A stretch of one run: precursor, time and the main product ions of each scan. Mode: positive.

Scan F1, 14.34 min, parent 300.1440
(83.0210,4)  (125.1578,14)  (128.0853,15)  (138.0214,5)
(165.1083,11)  (168.0840,18)  (180.1956,12)  (221.0027,6)
(226.2009,4)  (240.9901,15)  (242.1059,4)  (242.8832,27)
(254.1075,11)  (257.2552,15)  (264.0085,25)  (268.2210,10)
(282.1159,48)  (283.2245,100)

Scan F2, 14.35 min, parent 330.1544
(106.0745,3)  (130.0219,3)  (145.1368,23)  (186.1207,100)
(187.0636,2)  (202.0990,2)  (207.2492,14)  (237.2052,7)
(240.1769,5)  (258.1972,23)  (270.2622,24)  (270.8753,2)
(272.2376,10)  (294.1754,3)  (295.1599,4)  (311.2934,21)
(312.3204,23)  (313.0660,19)

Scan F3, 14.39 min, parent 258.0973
(95.1316,19)  (109.1118,13)  (159.0212,5)  (163.9661,14)
(168.1946,5)  (186.2057,9)  (198.1659,24)  (199.1978,21)
(199.9727,5)  (212.0764,8)  (212.7923,11)  (216.1778,32)
(216.8813,7)  (221.1181,8)  (223.2568,16)  (239.1198,12)
(240.1006,100)  (241.2116,48)

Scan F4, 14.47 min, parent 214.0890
(87.0804,11)  (88.1012,59)  (122.9818,41)  (125.1693,34)
(136.0441,15)  (140.0759,22)  (153.1272,12)  (154.0233,38)
(156.9686,21)  (158.1603,27)  (169.0554,20)  (173.0826,12)
(177.1968,29)  (179.1394,34)  (187.1575,15)  (195.2348,58)
(196.1659,100)  (197.1232,30)

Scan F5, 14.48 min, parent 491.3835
(109.1007,8)  (135.1150,6)  (164.9205,75)  (177.9799,5)
(179.1056,6)  (270.2430,17)  (323.6678,5)  (330.2548,6)
(345.0496,6)  (371.1628,100)  (372.1612,22)  (373.1644,9)
(435.2907,6)  (458.5582,6)  (474.1989,20)

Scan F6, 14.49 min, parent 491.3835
(270.2647,21)  (283.1718,31)  (371.1073,59)  (372.9307,48)
(373.9134,13)  (375.0395,25)  (430.1144,13)  (431.1193,17)
(433.1306,66)  (434.2536,16)  (455.0594,47)  (462.8540,16)
(464.2151,18)  (472.5793,13)  (473.3629,100)  (474.3316,33)
(482.6992,77)  (483.3410,49)

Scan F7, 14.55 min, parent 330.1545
(145.0862,21)  (186.0933,100)  (187.1843,7)  (207.0469,14)
(213.2064,6)  (238.1829,6)  (255.2742,14)  (256.2573,6)
(258.1194,14)  (268.2795,30)  (270.0161,32)  (272.0824,21)
(293.9389,6)  (302.2565,6)  (311.3840,25)  (312.3127,22)
(313.1674,14)  (320.8507,7)

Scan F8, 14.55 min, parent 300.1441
(106.0896,11)  (107.0203,6)  (115.0269,11)  (118.9624,4)
(123.0947,4)  (123.8577,7)  (150.1097,7)  (158.1615,5)
(170.0507,6)  (202.9698,5)  (222.2026,4)  (225.0659,6)
(240.1927,18)  (245.1882,11)  (258.1754,22)  (267.0290,5)
(282.2572,100)  (283.2029,82)

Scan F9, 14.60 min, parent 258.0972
(95.0811,15)  (106.0966,9)  (128.1003,17)  (146.1319,11)
(168.0403,13)  (183.2314,40)  (186.0418,18)  (196.1813,7)
(198.0586,21)  (199.9413,38)  (200.8084,15)  (212.2217,16)
(213.1604,9)  (217.0743,17)  (221.1156,9)  (222.1406,31)
(240.1481,68)  (241.0483,100)

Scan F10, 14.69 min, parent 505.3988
(385.3702,15)  (387.1089,23)  (388.3375,9)  (389.2142,20)
(399.6978,7)  (437.2831,8)  (445.3355,14)  (447.0447,13)
(448.1762,9)  (469.1058,23)  (469.9450,10)  (487.4749,61)
(488.3636,14)  (489.1358,10)  (495.8192,9)  (497.0487,100)
(497.8951,8)  (499.2980,9)

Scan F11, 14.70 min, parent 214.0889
(57.9548,3)  (102.0771,14)  (130.0693,7)  (151.0880,12)
(155.1414,20)  (157.0778,7)  (157.9811,20)  (172.0921,13)
(172.9211,19)  (178.2192,11)  (185.0839,5)  (195.0619,11)
(196.1772,100)  (197.2281,14)

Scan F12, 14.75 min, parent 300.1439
(93.0765,8)  (108.0293,15)  (110.0516,9)  (136.0585,8)
(150.1595,10)  (164.9166,5)  (167.9176,9)  (199.0646,3)
(239.9792,13)  (241.0491,10)  (242.1253,15)  (243.2579,4)
(256.1066,13)  (261.9832,9)  (264.8988,3)  (278.9455,100)
(283.2254,45)  (286.2959,15)

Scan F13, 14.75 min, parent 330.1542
(131.0714,5)  (145.1510,28)  (186.0556,100)  (197.0852,4)
(207.2621,15)  (229.0710,4)  (238.2539,6)  (249.1244,5)
(255.2922,9)  (258.1482,32)  (268.3182,6)  (269.1893,10)
(270.2223,44)  (272.0606,10)  (295.1665,4)  (311.2592,14)
(312.2523,16)  (313.3140,12)

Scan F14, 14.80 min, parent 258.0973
(73.0040,7)  (90.0004,22)  (103.0820,16)  (113.0798,14)
(139.8569,10)  (155.0487,7)  (167.1283,11)  (168.0681,10)
(170.0948,16)  (171.0255,19)  (183.1641,18)  (186.0623,55)
(197.9823,45)  (199.0174,41)  (201.1539,46)  (214.8622,6)
(240.1476,98)  (241.0138,100)

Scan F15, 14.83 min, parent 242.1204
(127.9643,10)  (136.1556,3)  (137.1369,7)  (140.1012,2)
(142.1356,17)  (153.0866,2)  (165.1481,13)  (169.0406,4)
(178.1250,3)  (182.1907,100)  (184.2055,6)  (184.8098,5)
(196.2401,15)  (198.8987,6)  (200.1501,15)  (214.1545,9)
(224.2276,95)  (225.1593,23)

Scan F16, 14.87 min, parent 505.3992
(363.0477,6)  (385.0042,22)  (385.9737,12)  (387.0603,10)
(388.0448,7)  (389.1368,10)  (428.2973,9)  (442.2972,9)
(445.3895,17)  (447.1948,22)  (447.9842,11)  (467.8839,6)
(469.0574,10)  (469.9846,14)  (487.2052,44)  (488.2513,13)
(496.7528,100)  (497.4055,29)

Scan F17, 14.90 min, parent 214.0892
(58.0407,10)  (85.8863,24)  (99.0975,10)  (101.9277,12)
(117.0642,12)  (137.1597,23)  (138.1082,16)  (141.1010,39)
(154.1456,23)  (157.0208,31)  (157.9899,50)  (168.0190,14)
(172.1998,27)  (177.1206,19)  (186.2263,25)  (195.1527,14)
(196.1600,100)  (197.1426,49)

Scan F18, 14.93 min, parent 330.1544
(145.1795,8)  (181.1384,1)  (186.1263,35)  (187.2242,2)
(207.1753,4)  (213.2206,2)  (220.0569,3)  (238.2656,3)
(255.2772,5)  (256.3196,2)  (258.2611,4)  (269.2515,2)
(270.3132,8)  (272.3319,2)  (311.2836,3)  (312.2333,9)
(313.2789,5)  (330.1517,100)

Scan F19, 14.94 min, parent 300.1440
(123.9406,5)  (146.1183,8)  (168.0133,5)  (215.9324,20)
(224.1740,14)  (232.0845,19)  (240.0728,4)  (242.2032,19)
(243.2841,6)  (256.2609,5)  (258.1571,3)  (262.8456,3)
(264.1531,9)  (265.1915,23)  (269.2765,20)  (282.2582,46)
(283.2954,100)  (284.1552,4)

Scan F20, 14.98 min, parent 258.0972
(85.0632,11)  (140.1653,7)  (156.0958,32)  (157.1177,13)
(165.0884,7)  (186.1707,16)  (187.2061,12)  (197.1818,14)
(198.8396,60)  (199.9167,8)  (201.2247,60)  (212.0832,15)
(216.0141,9)  (223.1863,28)  (230.1857,22)  (240.1873,73)
(241.1692,100)  (249.7567,28)

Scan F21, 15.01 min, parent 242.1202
(73.0360,3)  (124.1662,5)  (135.9060,3)  (143.1518,2)
(156.1778,4)  (164.9691,2)  (173.9862,2)  (182.1307,100)
(183.1140,36)  (184.1367,6)  (188.0201,2)  (196.1998,17)
(199.0198,2)  (200.0895,29)  (206.2434,16)  (207.2623,6)
(224.1412,45)

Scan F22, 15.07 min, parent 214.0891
(57.9793,7)  (82.1106,7)  (99.0832,33)  (105.0862,9)
(121.1270,10)  (142.1284,9)  (155.1878,9)  (157.0954,6)
(158.1223,26)  (173.1240,5)  (178.0906,19)  (186.1949,9)
(195.0871,31)  (196.1942,96)  (197.2245,100)

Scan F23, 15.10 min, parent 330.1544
(72.9871,5)  (116.1294,4)  (148.1634,4)  (186.0856,100)
(187.2047,7)  (207.0672,8)  (241.2519,5)  (255.1767,6)
(258.2040,10)  (268.2839,10)  (269.2749,7)  (270.2762,24)
(272.1771,14)  (288.3211,7)  (289.1100,4)  (293.9519,5)
(312.2955,24)  (313.2702,10)

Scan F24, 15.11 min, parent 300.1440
(98.9241,19)  (105.9916,14)  (122.1269,8)  (132.9419,58)
(167.1454,19)  (189.0776,30)  (216.0259,12)  (226.1870,39)
(240.0338,26)  (242.2493,28)  (257.1456,14)  (258.1269,16)
(258.9421,68)  (261.9261,26)  (267.2543,21)  (281.3108,27)
(282.1591,100)  (283.2483,64)

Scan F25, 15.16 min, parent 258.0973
(57.9755,3)  (85.0786,9)  (86.1035,5)  (103.0023,5)
(105.9710,8)  (124.1205,11)  (143.0136,2)  (152.0149,4)
(164.0270,3)  (168.1497,8)  (172.9411,13)  (183.2318,29)
(186.1403,14)  (199.0371,3)  (216.1903,11)  (222.0972,12)
(240.1878,64)  (241.2426,100)

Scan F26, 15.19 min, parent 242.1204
(71.0110,5)  (101.0962,8)  (124.1210,5)  (154.0624,4)
(165.1908,15)  (169.8530,4)  (170.8455,16)  (180.1599,3)
(181.1534,8)  (182.0648,100)  (183.1105,64)  (184.2366,13)
(196.0952,14)  (199.1886,5)  (200.0819,79)  (206.2047,8)
(223.2756,14)  (224.1252,82)

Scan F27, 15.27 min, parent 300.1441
(95.0997,3)  (99.0865,2)  (180.2130,4)  (182.2097,2)
(197.1047,7)  (203.0743,3)  (204.1957,2)  (206.1311,4)
(225.2318,1)  (240.0927,8)  (241.0300,4)  (245.9362,1)
(265.2430,3)  (269.9688,11)  (272.2594,3)  (282.1575,9)
(283.1937,34)  (300.1432,100)

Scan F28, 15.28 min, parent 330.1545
(131.1756,4)  (145.0847,23)  (186.0475,100)  (187.0500,8)
(188.0916,5)  (188.9116,6)  (207.2049,6)  (219.2317,6)
(237.2811,5)  (238.2561,14)  (258.1555,20)  (269.1570,5)
(270.1621,23)  (286.0086,4)  (307.7916,5)  (311.2710,13)
(312.2670,22)  (313.2945,13)

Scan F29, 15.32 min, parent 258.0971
(100.0852,8)  (109.0765,14)  (124.0367,18)  (132.9576,5)
(139.0145,10)  (158.0320,5)  (173.1365,16)  (184.2024,36)
(186.1080,25)  (187.0585,16)  (195.8779,10)  (197.9554,12)
(199.0718,9)  (220.0956,7)  (226.1461,15)  (235.1901,8)
(240.1969,100)  (241.2610,57)

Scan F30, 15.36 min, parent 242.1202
(69.0070,5)  (80.9740,3)  (135.1654,4)  (144.1647,5)
(155.1348,5)  (157.9394,9)  (162.9376,5)  (165.1122,15)
(166.9652,5)  (180.0492,5)  (182.1334,100)  (183.2191,17)
(196.2172,16)  (200.0906,75)  (207.2095,21)  (211.1389,3)
(224.0939,78)  (225.2492,65)

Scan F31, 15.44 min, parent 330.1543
(145.1414,29)  (171.1162,6)  (186.0756,100)  (187.1392,6)
(207.0533,8)  (255.2493,13)  (258.0820,27)  (261.9280,7)
(267.1137,6)  (268.2583,36)  (269.2426,18)  (270.2409,24)
(272.2462,9)  (285.2518,5)  (286.1496,10)  (311.3293,21)
(312.3082,34)  (313.2283,16)

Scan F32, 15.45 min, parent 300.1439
(108.9494,2)  (167.8842,10)  (180.2257,3)  (197.9868,4)
(199.1007,11)  (200.2011,5)  (206.1531,15)  (212.1547,3)
(215.9201,3)  (229.2120,3)  (240.0978,12)  (241.8022,19)
(254.1111,5)  (258.1891,5)  (268.2725,14)  (281.2421,3)
(282.2958,73)  (283.2276,100)

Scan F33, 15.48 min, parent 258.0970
(72.0220,9)  (117.0177,14)  (122.1200,10)  (132.8746,14)
(168.1062,8)  (170.1891,10)  (186.0750,47)  (198.0578,35)
(200.1165,10)  (201.2122,33)  (211.1523,8)  (212.0383,20)
(214.1620,7)  (228.1120,22)  (229.1868,13)  (239.1544,9)
(240.3012,67)  (241.1878,100)

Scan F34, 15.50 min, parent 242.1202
(106.0437,24)  (144.1347,2)  (165.0328,8)  (168.2139,4)
(171.1625,3)  (182.1158,100)  (183.1412,33)  (200.1677,13)
(206.0389,3)  (224.1614,55)  (225.2470,9)

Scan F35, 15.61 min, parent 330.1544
(145.1349,12)  (186.0698,100)  (187.1754,6)  (207.2578,8)
(237.1747,10)  (238.1486,9)  (255.2468,6)  (256.2765,7)
(258.1010,12)  (267.0858,3)  (268.3354,14)  (269.2771,8)
(272.1067,5)  (292.1873,5)  (296.1298,4)  (311.3217,7)
(312.3172,10)  (313.0866,11)

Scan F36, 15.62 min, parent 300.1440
(102.9693,6)  (105.9716,10)  (184.0303,13)  (185.0903,6)
(189.0789,12)  (225.2168,4)  (226.2888,6)  (232.2880,12)
(240.1768,29)  (242.1238,4)  (243.1091,23)  (257.0306,16)
(258.0860,3)  (263.9623,3)  (272.0965,4)  (273.1785,5)
(282.1851,43)  (283.0937,100)

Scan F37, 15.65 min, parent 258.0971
(58.0229,6)  (58.9498,8)  (141.0778,26)  (167.7952,11)
(183.1995,29)  (186.1096,27)  (190.1405,7)  (198.1257,35)
(199.1624,23)  (200.0829,43)  (201.2176,69)  (211.2473,13)
(215.1239,25)  (216.1631,7)  (217.0103,13)  (240.1854,75)
(241.1923,100)  (243.1192,7)

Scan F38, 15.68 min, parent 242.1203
(71.8813,6)  (113.1224,6)  (114.1028,5)  (120.9985,4)
(149.0689,6)  (156.8604,5)  (160.1970,11)  (163.1771,5)
(168.1045,7)  (182.0287,92)  (183.0652,39)  (196.2457,7)
(200.1296,62)  (206.2354,14)  (209.0579,7)  (214.1612,11)
(224.1725,100)  (225.0587,16)

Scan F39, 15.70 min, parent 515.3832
(329.1835,57)  (377.3919,13)  (385.2484,9)  (397.0903,8)
(398.9987,15)  (415.1732,9)  (431.0634,13)  (444.2334,7)
(455.3236,15)  (456.1693,14)  (457.1877,32)  (471.5553,7)
(478.6654,12)  (497.2006,37)  (498.3872,100)  (504.0784,7)
(506.4950,16)  (507.3271,12)

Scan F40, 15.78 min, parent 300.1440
(93.1107,6)  (109.1269,11)  (165.1348,4)  (180.0570,3)
(184.1154,4)  (232.2812,11)  (241.1219,10)  (242.0804,31)
(265.0336,4)  (282.1956,100)  (283.3519,88)  (291.2513,33)

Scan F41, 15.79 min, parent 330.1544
(129.9688,1)  (134.0578,1)  (145.0694,4)  (171.0498,1)
(184.1342,2)  (186.0673,25)  (207.1409,5)  (215.1424,2)
(216.2520,1)  (237.0996,1)  (238.2368,3)  (257.2687,1)
(258.1730,3)  (272.1370,2)  (311.2159,7)  (312.2045,12)
(313.1839,4)  (330.1591,100)

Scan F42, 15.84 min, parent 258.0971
(89.0743,10)  (90.0694,21)  (93.0150,11)  (140.0384,12)
(144.0597,35)  (168.1871,37)  (183.2188,41)  (201.0157,16)
(211.9490,22)  (215.9879,10)  (223.1018,11)  (226.2699,36)
(228.1933,13)  (229.0369,21)  (230.9633,11)  (240.1877,68)
(241.0909,100)  (243.1046,14)

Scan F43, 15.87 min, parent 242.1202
(83.0867,13)  (106.0217,3)  (128.9170,2)  (141.1876,9)
(142.1348,6)  (156.1564,3)  (157.1808,4)  (165.1109,16)
(182.2112,100)  (183.1596,67)  (184.1616,9)  (187.1795,5)
(188.2089,4)  (200.1446,34)  (206.0769,10)  (207.2393,10)
(214.1901,3)  (224.2162,75)

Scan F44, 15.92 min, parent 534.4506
(186.0159,100)  (416.0993,38)  (417.0977,23)  (418.2074,19)
(419.2534,16)  (449.5463,15)  (473.7780,21)  (474.9247,28)
(476.0570,36)  (477.0699,37)  (479.2451,20)  (498.1730,14)
(499.1244,30)  (516.4752,94)  (517.2911,90)  (518.1291,27)
(525.2345,68)  (526.2704,25)

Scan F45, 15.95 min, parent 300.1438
(72.9769,3)  (93.0988,6)  (139.1843,4)  (146.1631,7)
(182.9992,4)  (185.0338,4)  (200.1939,10)  (209.1356,6)
(239.1699,7)  (240.1671,20)  (242.1761,12)  (258.1638,3)
(262.0756,4)  (265.1425,14)  (281.1162,8)  (282.0867,100)
(283.1295,99)  (283.8352,11)

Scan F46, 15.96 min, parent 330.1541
(73.0793,6)  (97.0477,4)  (145.0644,38)  (172.0099,5)
(186.0857,100)  (207.2027,4)  (215.2227,6)  (229.1613,8)
(237.2239,10)  (258.1520,41)  (268.2021,30)  (269.3268,11)
(270.2250,34)  (271.0883,5)  (272.2298,7)  (311.0994,9)
(312.1072,22)  (313.2113,25)

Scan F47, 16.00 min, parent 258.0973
(89.1046,9)  (114.0808,4)  (136.0975,4)  (138.1756,5)
(176.1634,15)  (177.1736,6)  (191.0349,5)  (196.0583,5)
(198.1607,27)  (198.9885,5)  (212.1646,14)  (214.9434,8)
(222.0259,12)  (223.0934,7)  (228.0932,9)  (239.1646,24)
(240.1996,28)  (241.1974,100)

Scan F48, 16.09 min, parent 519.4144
(311.3279,11)  (398.8753,8)  (400.4140,14)  (401.2292,26)
(402.9897,22)  (451.2907,7)  (459.1256,22)  (461.1578,31)
(462.0982,12)  (477.1907,11)  (483.1620,12)  (483.9511,8)
(501.3846,55)  (502.3986,20)  (504.0915,10)  (505.2843,9)
(510.1478,9)  (519.4133,100)

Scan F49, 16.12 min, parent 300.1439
(78.0388,11)  (106.0841,13)  (126.1566,6)  (167.9185,10)
(168.9694,13)  (199.1055,12)  (214.1962,7)  (230.2849,8)
(240.2590,22)  (241.1101,35)  (241.7296,6)  (242.8969,43)
(245.2501,12)  (257.1040,7)  (261.8935,22)  (265.2248,21)
(282.3303,100)  (283.2549,82)

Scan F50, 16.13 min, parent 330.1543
(116.9636,5)  (145.1546,28)  (186.0342,100)  (207.1506,16)
(213.0833,5)  (215.1852,6)  (217.0505,7)  (238.2959,9)
(255.1623,4)  (256.1994,10)  (258.2035,19)  (261.8875,12)
(268.2305,21)  (269.2114,7)  (270.2265,29)  (311.2722,10)
(312.3613,22)  (313.2014,8)

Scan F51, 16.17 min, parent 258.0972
(109.1058,16)  (155.0023,10)  (171.1402,10)  (173.0852,15)
(183.2022,20)  (186.2156,9)  (197.1636,10)  (198.1129,15)
(199.1890,11)  (200.0480,35)  (212.0902,8)  (214.1654,13)
(215.9259,30)  (222.0900,19)  (230.2000,29)  (239.2855,16)
(240.1597,100)  (241.0991,80)

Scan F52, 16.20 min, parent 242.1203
(113.1092,2)  (123.0609,4)  (124.1064,3)  (152.1646,4)
(154.1610,6)  (156.1568,3)  (160.1382,3)  (170.0781,2)
(179.1248,4)  (180.1035,2)  (182.0179,100)  (183.2025,37)
(196.2080,12)  (200.0953,15)  (200.8400,3)  (205.2577,3)
(224.2528,35)  (226.0538,2)

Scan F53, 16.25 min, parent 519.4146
(356.7537,20)  (401.1317,89)  (402.4515,26)  (403.2910,48)
(459.1487,36)  (460.3044,20)  (461.1320,61)  (462.2621,21)
(476.1002,25)  (477.4376,26)  (482.9780,33)  (484.2217,21)
(485.4942,20)  (501.4642,100)  (502.4131,27)  (505.1198,26)
(508.1226,19)  (510.6226,43)

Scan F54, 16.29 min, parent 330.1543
(73.0637,17)  (83.1100,5)  (145.0731,34)  (186.0767,100)
(187.0976,10)  (207.2036,19)  (238.2155,11)  (240.2645,4)
(255.2756,19)  (258.1295,10)  (262.0237,7)  (268.2299,26)
(272.3324,7)  (273.0414,5)  (311.2428,13)  (312.2570,20)
(313.1657,11)  (321.1106,7)

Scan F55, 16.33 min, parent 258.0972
(95.1107,11)  (106.8983,7)  (109.1112,10)  (158.1205,10)
(171.1643,13)  (185.1852,7)  (186.1893,8)  (197.0643,17)
(198.2549,53)  (199.2103,9)  (200.1167,23)  (201.7637,42)
(215.9430,10)  (221.8852,8)  (233.7697,12)  (239.1709,16)
(240.2210,96)  (241.2900,100)

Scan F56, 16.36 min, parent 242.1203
(88.0228,3)  (106.0243,3)  (111.1203,3)  (136.0648,4)
(145.1904,4)  (156.0501,9)  (165.1407,5)  (169.1627,2)
(182.0880,100)  (183.1284,13)  (188.1757,4)  (197.0310,2)
(200.1552,11)  (201.1846,5)  (206.1685,17)  (214.2119,4)
(224.1410,66)  (225.0886,16)

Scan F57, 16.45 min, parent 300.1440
(119.9545,7)  (156.1151,7)  (188.2195,17)  (207.1236,5)
(230.1759,13)  (232.1320,10)  (239.3039,11)  (240.0152,20)
(242.1419,13)  (243.1035,25)  (244.0510,13)  (254.2847,18)
(257.2804,10)  (258.1798,7)  (265.3083,12)  (268.8049,27)
(281.2214,10)  (283.1787,100)

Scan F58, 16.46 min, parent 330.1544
(130.0951,5)  (145.1891,31)  (186.1261,100)  (207.0602,21)
(213.1666,10)  (219.1571,7)  (237.2859,8)  (238.2865,10)
(256.3068,7)  (258.1064,33)  (267.1455,5)  (268.2747,18)
(270.2047,33)  (272.0737,6)  (295.1284,6)  (311.1484,26)
(312.2815,23)  (313.1848,18)

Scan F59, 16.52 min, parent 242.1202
(88.0945,5)  (95.0967,6)  (123.0645,5)  (156.0939,7)
(165.0674,11)  (173.1926,8)  (182.0185,93)  (183.1371,34)
(184.0648,4)  (185.0099,6)  (196.0420,6)  (200.2378,22)
(206.1597,9)  (212.1854,5)  (214.1854,7)  (223.1833,6)
(224.1622,100)  (225.0214,14)

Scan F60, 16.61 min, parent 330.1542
(145.0965,29)  (157.0724,6)  (183.1849,4)  (186.0199,100)
(187.1247,5)  (207.1465,21)  (211.0278,4)  (227.2457,8)
(255.1738,5)  (258.1118,22)  (259.0036,5)  (268.2357,20)
(270.2804,36)  (272.0448,4)  (272.7635,5)  (311.2990,32)
(312.2560,11)  (313.2452,14)

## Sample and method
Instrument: LTQ Velos ETD
Run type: blank
Method: lipidomics LC-MS/MS positive mode
Data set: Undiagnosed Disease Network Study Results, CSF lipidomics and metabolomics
